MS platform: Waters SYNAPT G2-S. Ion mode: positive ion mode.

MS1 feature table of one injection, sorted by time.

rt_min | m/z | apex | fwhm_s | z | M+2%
0.38 | 281.843 | 2.3e2 | 20 | - | -
0.51 | 325.860 | 2.2e2 | 92 | - | -
0.63 | 177.922 | 1.9e2 | 33 | - | -
0.71 | 220.924 | 2.2e2 | 39 | - | -
0.71 | 282.927 | 2.2e2 | 24 | - | -
0.71 | 248.900 | 2.1e2 | 52 | - | -
0.71 | 359.822 | 1.5e2 | 28 | - | -
0.76 | 350.826 | 2.5e2 | 52 | - | -
0.76 | 218.863 | 2.0e2 | 36 | - | -
0.76 | 187.123 | 2.0e2 | 20 | - | -
0.76 | 182.960 | 1.5e2 | 84 | - | -
0.84 | 252.896 | 2.2e2 | 21 | - | -
0.84 | 308.865 | 1.7e2 | 36 | - | -
0.90 | 178.123 | 2.5e2 | 31 | - | -
0.90 | 179.938 | 1.9e2 | 44 | - | -
0.98 | 145.105 | 2.4e2 | 16 | - | -
0.98 | 140.988 | 1.8e2 | 28 | - | -
0.98 | 335.864 | 1.8e2 | 31 | - | -
0.98 | 402.807 | 1.8e2 | 61 | - | -
0.98 | 158.115 | 1.6e2 | 31 | - | -
1.03 | 174.930 | 2.4e2 | 28 | - | -
1.03 | 210.111 | 2.4e2 | 33 | - | -
1.03 | 142.990 | 2.3e2 | 67 | - | -
1.03 | 174.126 | 2.2e2 | 23 | - | -
1.03 | 260.888 | 1.7e2 | 44 | - | -
1.09 | 162.937 | 1.8e2 | 40 | - | -
1.09 | 125.975 | 1.7e2 | 43 | - | -
1.17 | 207.968 | 2.4e2 | 36 | - | -
1.17 | 131.977 | 2.2e2 | 52 | - | -
1.17 | 369.833 | 2.2e2 | 92 | - | -
1.23 | 425.833 | 2.6e2 | 44 | - | -
1.23 | 339.833 | 2.6e2 | 56 | - | -
1.23 | 392.812 | 2.5e2 | 44 | - | -
1.23 | 158.970 | 2.5e2 | 33 | - | -
1.23 | 266.122 | 2.2e2 | 31 | - | -
1.23 | 312.070 | 2.2e2 | 28 | - | -
1.23 | 280.098 | 1.8e2 | 71 | - | -
1.23 | 386.855 | 1.5e2 | 41 | - | -
1.31 | 250.988 | 2.4e2 | 28 | - | -
1.31 | 274.863 | 2.1e2 | 31 | - | -
